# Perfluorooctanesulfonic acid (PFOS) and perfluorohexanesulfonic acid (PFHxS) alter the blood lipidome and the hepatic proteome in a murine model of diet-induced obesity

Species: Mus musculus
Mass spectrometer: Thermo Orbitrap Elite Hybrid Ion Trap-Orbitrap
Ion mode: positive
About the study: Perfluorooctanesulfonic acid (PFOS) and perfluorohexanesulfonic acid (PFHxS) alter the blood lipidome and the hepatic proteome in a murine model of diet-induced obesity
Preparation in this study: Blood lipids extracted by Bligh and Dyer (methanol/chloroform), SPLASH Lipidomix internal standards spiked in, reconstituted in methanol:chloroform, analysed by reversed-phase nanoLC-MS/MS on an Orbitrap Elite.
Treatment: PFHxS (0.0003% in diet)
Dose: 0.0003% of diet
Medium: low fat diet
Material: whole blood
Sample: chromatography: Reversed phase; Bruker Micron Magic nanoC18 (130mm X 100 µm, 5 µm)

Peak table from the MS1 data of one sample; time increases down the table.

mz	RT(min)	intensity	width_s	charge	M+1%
371.316	26.25	9.9e2	21	-	-
465.144	26.29	7.8e2	29	-	-
710.400	26.31	1.5e3	17	1	46
600.869	26.31	6.5e2	77	-	-
721.390	26.31	6.3e2	18	-	-
716.435	26.34	1.9e3	14	1	50
718.913	26.34	1.7e3	17	2	92
466.608	26.34	1.2e3	8	-	-
707.922	26.36	5.1e3	14	2	65
533.191	26.36	6.8e2	67	-	-
699.409	26.38	7.2e3	15	2	76
710.901	26.38	1.5e3	17	2	47
565.071	26.38	8.4e2	70	-	-
633.338	26.38	7.7e2	21	-	-
469.081	26.38	7.1e2	15	-	-
654.125	26.38	6.2e2	46	-	-
721.892	26.38	6.0e2	10	-	-
465.246	26.41	6.5e2	28	-	-
716.937	26.43	1.3e3	18	-	-
425.287	26.43	9.4e2	54	-	-
506.087	26.46	1.0e3	51	-	-
607.210	26.48	6.5e2	63	-	-
732.413	26.51	1.2e3	17	-	-
730.826	26.55	8.3e2	17	-	-
431.092	26.57	7.4e2	35	-	-
418.995	26.57	6.0e2	22	-	-
721.422	26.59	4.5e3	14	2	67
729.935	26.59	2.4e3	15	2	74
738.448	26.59	7.4e2	31	2	114
452.870	26.62	1.4e3	12	-	-
740.926	26.62	9.3e2	15	2	95
732.914	26.62	6.9e2	35	-	-
432.885	26.64	2.7e3	17	-	-
523.114	26.67	7.8e2	41	-	-
428.891	26.69	1.7e3	11	-	-
434.882	26.69	1.2e3	12	-	-
752.952	26.69	7.2e2	15	-	-
765.950	26.69	7.0e2	6	-	-
430.888	26.72	3.6e3	14	-	-
454.867	26.72	7.7e2	17	-	-
688.386	26.75	7.2e2	19	-	-
687.201	26.75	7.0e2	34	-	-
743.435	26.78	2.0e3	15	2	78
751.948	26.78	1.4e3	18	2	82
409.220	26.78	1.3e3	83	-	-
596.155	26.78	1.1e3	64	-	-
495.959	26.78	6.9e2	14	3	102
394.301	26.78	6.1e2	22	-	-
391.284	26.80	1.3e3	221	-	-
414.270	26.80	1.3e3	62	-	-
467.262	26.80	8.0e2	67	-	-
365.194	26.85	9.4e2	56	-	-
923.816	26.85	6.8e2	161	-	-
412.094	26.90	7.0e2	10	-	-
741.195	26.94	1.2e3	66	1	72
773.961	26.97	8.5e2	11	-	-
765.448	27.01	1.1e3	11	1	47
549.340	27.01	6.3e2	37	-	-
418.033	27.03	6.2e2	7	-	-
699.409	27.06	6.2e2	16	-	-
459.172	27.12	6.3e2	29	-	-
617.137	27.12	6.0e2	28	-	-
1013.517	27.14	1.4e3	10	2	83
612.880	27.17	6.5e2	9	-	-
917.798	27.35	8.5e2	19	-	-
430.888	27.42	2.7e3	7	-	-
432.885	27.42	2.3e3	7	-	-
428.891	27.42	1.1e3	12	-	-
533.191	27.42	6.4e2	14	-	-
452.870	27.58	8.7e2	25	-	-
523.278	27.70	7.9e2	15	-	-
418.033	27.78	6.3e2	31	-	-
389.251	27.91	1.3e3	28	-	-
371.316	27.94	7.2e2	42	-	-
654.125	27.94	6.6e2	39	-	-
432.091	27.96	2.8e3	19	-	-
432.885	27.96	1.9e3	10	-	-
415.052	27.96	6.7e2	26	-	-
413.077	28.01	9.4e3	19	1	25
367.209	28.01	7.0e2	22	-	-
832.821	28.01	6.6e2	54	-	-
351.178	28.03	9.6e2	32	-	-
815.214	28.03	6.4e2	24	-	-
379.209	28.10	9.9e2	35	-	-
365.230	28.12	6.8e2	24	-	-
389.194	28.14	6.7e2	31	-	-
395.240	28.19	1.4e3	75	-	-
487.092	28.19	1.0e3	16	-	-
360.032	28.19	6.2e2	11	-	-
448.116	28.22	2.7e3	468	1	18
365.157	28.22	6.0e2	8	-	-
465.143	28.30	9.7e2	51	-	-
580.124	28.40	6.2e2	34	-	-
669.174	28.43	1.0e3	85	-	-
614.179	28.43	7.0e2	20	-	-
425.215	28.45	8.1e2	78	-	-
443.141	28.45	6.1e2	53	-	-
409.220	28.45	6.0e2	10	-	-
407.240	28.52	6.6e2	23	-	-
431.093	28.68	6.0e2	17	-	-
523.114	28.70	9.2e2	34	-	-
760.220	28.70	7.0e2	12	-	-
430.888	28.78	3.1e3	12	-	-
432.885	28.78	2.6e3	12	-	-
428.891	28.78	1.6e3	12	-	-
434.882	28.78	1.2e3	14	-	-
452.870	28.78	7.6e2	9	-	-
360.032	28.80	6.7e2	37	-	-
431.225	28.98	7.7e2	6	-	-
567.314	29.03	1.1e3	138	1	48
923.817	29.07	6.6e2	12	-	-
407.204	29.09	1.1e3	32	-	-
428.891	29.19	1.7e3	6	-	-
434.882	29.19	1.3e3	6	-	-
452.870	29.19	1.2e3	13	-	-
394.301	29.29	6.4e2	13	-	-
493.277	29.34	1.4e3	65	-	-
394.228	29.34	6.2e2	53	-	-
469.081	29.36	6.3e2	38	-	-
580.124	29.42	7.0e2	21	-	-
365.230	29.45	6.6e2	24	-	-
393.225	29.48	2.1e3	52	-	-
584.275	29.50	2.6e3	16	1	34
606.257	29.50	1.5e3	17	-	-
581.103	29.53	1.5e3	89	-	-
742.196	29.53	9.2e2	59	-	-
667.176	29.56	3.2e3	255	-	-
652.146	29.56	9.2e2	82	-	-
760.220	29.56	8.1e2	27	-	-
815.214	29.56	7.1e2	26	-	-
374.097	29.56	6.0e2	24	-	-
389.193	29.56	6.0e2	46	-	-
669.174	29.59	1.2e3	65	1	59
594.157	29.65	4.0e3	259	-	-
564.140	29.65	2.1e3	12	1	39
440.877	29.65	1.2e3	27	-	-
396.902	29.65	1.0e3	10	-	-
759.222	29.68	9.6e2	50	-	-
442.877	29.68	7.9e2	27	-	-
923.816	29.68	6.4e2	39	-	-
730.827	29.68	6.1e2	49	-	-
464.143	29.72	3.2e3	692	-	-
736.843	29.72	6.2e2	26	-	-
566.888	29.77	7.3e2	93	-	-
540.160	29.85	1.1e3	86	-	-
653.143	29.85	7.0e2	31	-	-
781.824	29.89	7.9e2	20	-	-
452.881	29.97	7.5e2	21	-	-
832.822	29.97	6.4e2	33	-	-
838.839	29.97	6.3e2	60	-	-
522.135	29.99	2.2e3	565	-	-
624.236	29.99	7.1e2	108	-	-
601.088	30.02	7.3e2	88	-	-
356.103	30.02	6.6e2	24	-	-
463.146	30.06	4.1e3	757	-	-
580.124	30.06	6.6e2	28	-	-
393.297	30.10	2.4e3	35	-	-
371.316	30.10	8.1e2	36	-	-
580.105	30.13	1.7e3	291	-	-
377.193	30.13	6.1e2	40	-	-
596.132	30.21	8.6e2	100	-	-
736.843	30.21	6.3e2	29	-	-
413.077	30.29	8.1e2	46	-	-
743.193	30.33	6.4e2	37	-	-
602.375	30.33	6.2e2	10	-	-
399.178	30.39	7.5e2	12	-	-
781.824	30.39	6.2e2	42	-	-
418.033	30.42	6.3e2	19	-	-
400.248	30.49	6.8e2	21	-	-
454.867	30.49	6.1e2	26	-	-
432.885	30.67	2.7e3	11	-	-
430.888	30.67	2.5e3	20	-	-
447.293	30.67	1.7e3	26	-	-
434.882	30.67	1.3e3	9	-	-
435.235	30.69	8.7e2	46	-	-
742.196	30.72	7.1e2	28	-	-
751.439	30.94	1.2e3	9	-	-
480.157	30.94	7.0e2	20	-	-
413.097	30.97	9.0e2	8	-	-
373.220	30.97	8.5e2	18	-	-
607.210	30.97	7.8e2	11	-	-
935.448	31.00	7.0e2	8	2	95
451.267	31.02	9.8e2	27	-	-
434.882	31.02	9.4e2	14	-	-
559.324	31.02	7.8e2	52	-	-
371.316	31.02	7.5e2	9	-	-
465.143	31.10	8.5e2	16	-	-
441.072	31.12	3.5e3	19	1	27
413.077	31.12	9.4e2	26	1	35
476.109	31.17	6.6e2	21	-	-
481.064	31.20	2.4e3	18	1	32
459.083	31.20	2.0e3	21	1	37
617.137	31.25	7.0e2	43	-	-
443.141	31.25	6.0e2	33	-	-
533.191	31.27	8.0e2	103	-	-
503.298	31.32	6.2e2	32	-	-
381.189	31.34	6.3e2	18	-	-
361.199	31.38	8.0e2	39	-	-
465.246	31.38	6.8e2	29	-	-
491.262	31.43	1.3e3	43	-	-
